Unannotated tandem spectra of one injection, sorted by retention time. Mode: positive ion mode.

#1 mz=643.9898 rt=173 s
top: 641.006. high: 311.955 326.945 499.158 521.998 602.032 639.968 641.507. mid: 445.097 526.492.

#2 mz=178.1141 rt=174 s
top: 119.051 155.970 158.053.

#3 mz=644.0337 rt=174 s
top: 602.024 641.009. high: 334.026 415.917 484.873 562.747 599.738 600.752 641.235 641.501.

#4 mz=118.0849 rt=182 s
top: 118.087. mid: 103.955. low: 78.008.

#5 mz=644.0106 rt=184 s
top: 644.016. high: 641.003. mid: 248.975 321.817 438.994 439.878 452.022 493.162 550.195 602.020.

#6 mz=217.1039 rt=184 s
top: 217.106. mid: 91.001 128.986 141.036 148.945 155.972 166.946 176.926 177.004 194.940.

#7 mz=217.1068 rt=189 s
top: 217.103. mid: 81.071 132.016 139.073 158.043 174.090 205.094 212.952.

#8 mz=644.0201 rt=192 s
top: 644.014. mid: 273.926 283.053 303.019 515.174 557.835 602.013 641.008 641.502 642.507.

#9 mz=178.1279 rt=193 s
top: 91.052 119.052. high: 89.059 104.942 111.044 132.947 136.945 137.921 149.066 171.971.

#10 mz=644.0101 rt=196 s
top: 644.011. mid: 278.976 331.951 378.873 509.124 588.103 602.014 640.031 641.009 641.513.

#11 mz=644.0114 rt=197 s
top: 644.014. mid: 177.070 245.889 256.144 333.113 370.855 415.094 602.018 641.009 641.506.

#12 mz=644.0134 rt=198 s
top: 644.013. high: 641.000. mid: 181.016 360.889 511.241 562.019 575.743 579.959 599.159 602.024.

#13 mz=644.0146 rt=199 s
top: 644.009. mid: 297.136 375.959 505.372 563.792 567.617 582.033 602.044 622.035 640.985.

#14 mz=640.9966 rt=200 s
top: 186.965 249.964 274.936 371.160 585.808 601.956 602.027 641.002. high: 481.119 485.865.

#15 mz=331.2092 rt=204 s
top: 331.210. mid: 152.992 192.096 227.199 233.067 276.923 277.184 307.208 316.814 320.058.

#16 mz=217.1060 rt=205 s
top: 217.104. mid: 131.085 151.939 155.978 160.074 188.974 192.946 194.951 207.053.

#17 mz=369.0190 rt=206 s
top: 196.931 231.916. high: 179.104 245.938 294.037 349.003 351.192 354.837 357.287 360.015.

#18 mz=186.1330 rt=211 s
top: 163.115. high: 181.125. mid: 100.991 123.078 130.163 145.104 162.006 164.115 167.006 182.129.

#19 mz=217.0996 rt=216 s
top: 217.104. mid: 85.026 111.052 149.138 151.943 203.865 212.957 215.080. low: 80.944 194.012.

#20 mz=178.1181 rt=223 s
top: 119.049. high: 86.003 114.930 126.971 153.953.

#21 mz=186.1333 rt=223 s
top: 163.116. high: 181.129 182.130. mid: 93.038 127.095 145.101 159.027 164.117 184.081 186.134.

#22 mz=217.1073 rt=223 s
top: 217.107. mid: 79.055 151.941 157.030 176.056 192.954 192.984 198.159 206.936 212.954.

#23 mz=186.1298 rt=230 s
top: 163.117 181.126. mid: 93.035 127.092 145.102 146.062 146.963 164.116 167.109 186.131.

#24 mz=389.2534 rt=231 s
top: 389.250. mid: 387.235. low: 156.067 195.127 203.973 307.736 317.896 318.993 322.929 387.293.

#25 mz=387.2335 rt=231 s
top: 387.229. mid: 103.028 189.011 196.982 203.959 247.878 301.960 302.201 336.850 385.132.

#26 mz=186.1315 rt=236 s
top: 163.116 181.127. high: 186.131. mid: 75.028 77.004 79.020 113.960 121.074 145.105 164.116.

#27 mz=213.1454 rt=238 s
top: 213.145. mid: 84.962 159.056 162.001 196.150 200.093 208.994. low: 177.116 195.114.

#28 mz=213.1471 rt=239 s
top: 213.147. mid: 84.961 141.082 162.008 173.068. low: 195.138.

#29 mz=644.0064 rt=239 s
top: 644.008. high: 640.999. mid: 120.088 237.082 295.006 337.207 369.104 455.991 495.379 590.965.

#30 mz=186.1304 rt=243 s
top: 163.115. high: 145.104 181.125. mid: 77.006 79.022 97.998 107.053 127.094 182.128 186.128.

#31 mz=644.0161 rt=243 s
top: 644.012. mid: 271.094 302.957 308.882 360.214 436.898 502.789 582.048 640.992 642.497.

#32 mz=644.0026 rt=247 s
top: 644.007. mid: 204.968 221.021 382.844 420.872 457.971 498.058 525.118 602.012 608.113.

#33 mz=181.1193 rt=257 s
top: 181.123. mid: 113.103 125.962 131.973 135.114 137.965 141.957 145.105 163.117 168.053.

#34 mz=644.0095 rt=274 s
top: 644.008. mid: 225.120 315.018 398.969 456.006 511.216 552.003 611.057 628.982 641.018.

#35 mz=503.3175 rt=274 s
top: 503.320. mid: 259.015 269.107 367.274 400.046 407.911 426.818 429.202 482.910 483.343.

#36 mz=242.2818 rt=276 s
top: 142.158 205.152. high: 136.915 224.196.

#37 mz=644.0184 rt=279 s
top: 644.014. high: 641.003. mid: 212.893 215.032 387.164 471.013 535.180 563.587 616.430 622.056.

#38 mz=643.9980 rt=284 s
top: 205.038 304.030 323.771 349.165 370.247 442.072 601.303 602.024 640.841 640.993.

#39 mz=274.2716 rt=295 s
top: 274.275. high: 256.266. mid: 82.076 119.089 171.132 176.117. low: 211.990.

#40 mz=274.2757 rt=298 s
top: 274.278. mid: 94.025 141.072 188.976 211.936 228.233. low: 256.258.

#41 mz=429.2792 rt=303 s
top: 429.282. mid: 101.071 118.073 132.993 133.044 133.064 137.026 370.840 407.145 427.305.

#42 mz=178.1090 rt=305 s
top: 91.051 116.927 117.957 143.083 149.009 153.964 157.005. high: 137.964 152.963.

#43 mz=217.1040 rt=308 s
top: 217.105. mid: 85.066 89.063 124.085 135.950 149.011 187.144 200.007 213.982. low: 131.050.

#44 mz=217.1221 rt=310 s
top: 169.945 181.041.

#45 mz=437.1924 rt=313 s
top: 437.198. mid: 87.044 113.059 143.996 167.036 359.239 368.983 417.165. low: 227.204 251.139.

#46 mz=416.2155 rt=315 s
top: 119.086. mid: 120.088 135.080. low: 129.056 136.082 147.065 281.138 416.217.

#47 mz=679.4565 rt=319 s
top: 679.463. mid: 111.081 125.023 162.032 353.297 437.190 496.969 584.825 612.028 627.316.

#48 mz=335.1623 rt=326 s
top: 173.151 223.250 227.203 228.907 264.037 276.143 278.210 298.265 331.219 333.200.

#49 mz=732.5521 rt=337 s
top: 732.547. high: 294.060 357.883 465.669 514.382 632.982 662.971 705.108. mid: 117.090 328.852.

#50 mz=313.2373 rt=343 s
top: 279.227 311.217. high: 81.065 109.104 124.087 186.935 225.180 271.171 293.033 293.199.

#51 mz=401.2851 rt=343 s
top: 401.290. high: 299.168. mid: 133.970 151.974 169.104 276.163 317.204 378.005 379.012 388.009.

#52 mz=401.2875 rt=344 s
top: 401.287. mid: 133.969 356.992 367.001 367.996 377.001. low: 205.102 329.952 358.237 378.121.

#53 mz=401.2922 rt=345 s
top: 401.290. high: 366.997. mid: 79.031 133.970 199.071 356.994 377.029 379.002 387.016 399.246.

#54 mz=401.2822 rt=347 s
top: 137.022 231.138 243.930 316.981 325.983 327.207 376.999 387.004 388.008. high: 157.015.

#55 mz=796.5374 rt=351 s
top: 796.544. mid: 167.104 261.008 469.042 484.306 507.835 664.115 741.408 755.029 779.779.

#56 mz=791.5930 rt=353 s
top: 791.598. high: 117.090 135.106 157.132 350.256 483.236 546.373 553.335 773.577 778.376.

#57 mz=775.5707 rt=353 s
top: 117.091. high: 175.132 773.553. mid: 118.096 251.193 291.214 349.259 408.305 605.367 773.959.

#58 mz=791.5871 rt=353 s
top: 774.562 791.595. high: 117.090 176.135 291.208 331.206 388.937 596.991 669.344 732.007.

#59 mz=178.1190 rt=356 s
top: 117.936 119.049 146.962 165.073. high: 120.049.

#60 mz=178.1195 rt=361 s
top: 178.123. mid: 91.054 119.049 128.947 135.925 153.954 155.977 167.894.

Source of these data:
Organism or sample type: Homo sapiens
MS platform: maXis
Study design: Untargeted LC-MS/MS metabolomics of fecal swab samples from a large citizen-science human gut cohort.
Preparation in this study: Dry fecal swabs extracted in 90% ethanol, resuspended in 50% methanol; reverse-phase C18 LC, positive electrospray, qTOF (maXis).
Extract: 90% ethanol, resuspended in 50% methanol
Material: feces
Study: AmericanGut3K dataset
Keywords: Fecal
Accession: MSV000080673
